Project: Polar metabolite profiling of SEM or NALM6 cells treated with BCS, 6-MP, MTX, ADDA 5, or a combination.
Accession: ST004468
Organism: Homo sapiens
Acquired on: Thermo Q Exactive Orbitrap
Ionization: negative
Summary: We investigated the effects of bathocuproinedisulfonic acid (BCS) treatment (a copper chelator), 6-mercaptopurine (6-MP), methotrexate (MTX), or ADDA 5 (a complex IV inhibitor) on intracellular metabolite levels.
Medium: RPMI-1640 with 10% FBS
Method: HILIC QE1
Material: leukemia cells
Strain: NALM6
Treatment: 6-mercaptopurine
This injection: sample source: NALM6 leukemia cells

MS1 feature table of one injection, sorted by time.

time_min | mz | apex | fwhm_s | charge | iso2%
3.63 | 430.930 | 1.1e6 | 5 | - | -
3.66 | 243.990 | 4.6e6 | 3 | - | -
3.66 | 259.971 | 4.4e6 | 6 | - | -
3.68 | 277.976 | 8.2e6 | 4 | - | -
3.68 | 301.012 | 6.2e6 | 6 | 1 | -
3.68 | 228.997 | 5.9e6 | 4 | - | -
3.68 | 228.979 | 5.5e6 | 4 | - | -
3.68 | 234.970 | 5.3e6 | 4 | - | -
3.68 | 338.958 | 5.1e6 | 6 | - | -
3.68 | 260.969 | 4.7e6 | 4 | - | -
3.68 | 225.997 | 4.2e6 | 4 | - | -
3.68 | 236.969 | 3.8e6 | 4 | - | -
3.68 | 261.975 | 3.8e6 | 7 | - | -
3.68 | 398.957 | 3.2e6 | 6 | - | -
3.68 | 256.975 | 2.5e6 | 6 | - | -
3.68 | 226.010 | 2.3e6 | 4 | - | -
3.68 | 335.017 | 1.8e6 | 6 | - | -
3.68 | 256.067 | 1.7e6 | 6 | - | -
3.68 | 277.944 | 1.6e6 | 6 | - | -
3.68 | 241.974 | 1.6e6 | 6 | - | -
3.68 | 294.961 | 1.5e6 | 5 | - | -
3.68 | 291.957 | 1.5e6 | 4 | - | -
3.68 | 275.013 | 1.5e6 | 6 | - | -
3.68 | 263.972 | 1.3e6 | 6 | - | -
3.68 | 286.972 | 1.2e6 | 6 | - | -
3.68 | 290.980 | 1.1e6 | 3 | - | -
3.68 | 237.977 | 9.1e5 | 6 | - | -
3.68 | 395.934 | 8.0e5 | 6 | - | -
3.70 | 410.960 | 4.6e6 | 6 | - | -
3.70 | 277.996 | 3.1e6 | 6 | - | -
3.70 | 627.945 | 2.8e6 | 6 | - | -
3.70 | 365.975 | 2.3e6 | 6 | - | -
3.70 | 321.986 | 2.3e6 | 6 | - | -
3.70 | 261.662 | 1.6e6 | 6 | - | -
3.70 | 277.990 | 1.6e6 | 8 | - | -
3.70 | 396.934 | 9.6e5 | 5 | - | -
3.70 | 416.947 | 9.3e5 | 6 | - | -
3.70 | 279.991 | 6.8e5 | 6 | - | -
3.71 | 135.030 | 1.2e6 | 13 | - | -
3.71 | 91.728 | 1.1e6 | 5 | - | -
3.71 | 105.019 | 1.1e6 | 24 | - | -
3.76 | 243.990 | 5.4e6 | 5 | - | -
3.79 | 410.960 | 4.4e6 | 8 | - | -
3.79 | 185.987 | 2.1e6 | 8 | - | -
3.79 | 129.031 | 1.5e6 | 8 | - | -
3.79 | 167.989 | 1.4e6 | 8 | - | -
3.79 | 139.994 | 1.0e6 | 8 | - | -
3.79 | 170.991 | 9.3e5 | 6 | - | -
3.79 | 183.013 | 6.2e5 | 8 | - | -
3.79 | 628.950 | 5.8e5 | 6 | - | -
3.82 | 258.001 | 5.9e6 | 4 | - | -
3.82 | 258.004 | 5.4e6 | 4 | - | -
3.82 | 228.997 | 5.0e6 | 4 | - | -
3.82 | 229.959 | 4.9e6 | 3 | - | -
3.82 | 234.985 | 4.5e6 | 4 | - | -
3.82 | 214.987 | 4.0e6 | 10 | - | -
3.82 | 177.979 | 4.0e6 | 8 | - | -
3.82 | 234.970 | 3.9e6 | 4 | - | -
3.82 | 258.095 | 3.9e6 | 5 | - | -
3.82 | 257.872 | 3.8e6 | 5 | - | -
3.82 | 142.963 | 3.7e6 | 8 | - | -
3.82 | 232.993 | 3.4e6 | 3 | - | -
3.82 | 258.999 | 3.3e6 | 4 | - | -
3.82 | 198.002 | 3.3e6 | 8 | - | -
3.82 | 174.002 | 3.2e6 | 8 | - | -
3.82 | 236.969 | 3.1e6 | 4 | - | -
3.82 | 225.997 | 3.0e6 | 4 | - | -
3.82 | 258.008 | 2.7e6 | 5 | - | -
3.82 | 235.978 | 2.7e6 | 4 | - | -
3.82 | 123.986 | 2.5e6 | 8 | - | -
3.82 | 352.981 | 2.5e6 | 6 | - | -
3.82 | 277.990 | 2.1e6 | 6 | - | -
3.82 | 151.994 | 2.1e6 | 8 | - | -
3.82 | 189.979 | 2.1e6 | 8 | - | -
3.82 | 258.997 | 1.9e6 | 6 | - | -
3.82 | 229.999 | 1.7e6 | 5 | - | -
3.82 | 394.760 | 1.7e6 | 14 | - | -
3.82 | 94.996 | 1.6e6 | 8 | - | -
3.82 | 170.010 | 1.6e6 | 6 | - | -
3.82 | 289.953 | 1.6e6 | 4 | - | -
3.82 | 170.958 | 1.4e6 | 6 | - | -
3.82 | 395.015 | 1.4e6 | 5 | - | -
3.82 | 153.007 | 1.3e6 | 8 | - | -
3.82 | 263.972 | 1.3e6 | 3 | - | -
3.82 | 217.982 | 1.1e6 | 6 | - | -
3.82 | 215.005 | 1.1e6 | 6 | - | -
3.82 | 305.979 | 1.0e6 | 6 | - | -
3.82 | 246.970 | 1.0e6 | 5 | - | -
3.82 | 135.056 | 8.6e5 | 10 | - | -
3.82 | 110.994 | 8.4e5 | 8 | - | -
3.82 | 306.844 | 8.1e5 | 10 | - | -
3.82 | 230.009 | 6.9e5 | 5 | - | -
3.82 | 288.976 | 6.5e5 | 5 | - | -
3.82 | 351.011 | 6.2e5 | 6 | - | -
3.84 | 215.995 | 7.8e6 | 8 | - | -
3.84 | 151.981 | 7.4e6 | 8 | - | -
3.84 | 292.965 | 6.6e6 | 5 | - | -
3.84 | 243.990 | 5.3e6 | 3 | - | -
3.84 | 184.023 | 2.9e6 | 8 | - | -
3.84 | 230.994 | 1.1e6 | 6 | - | -
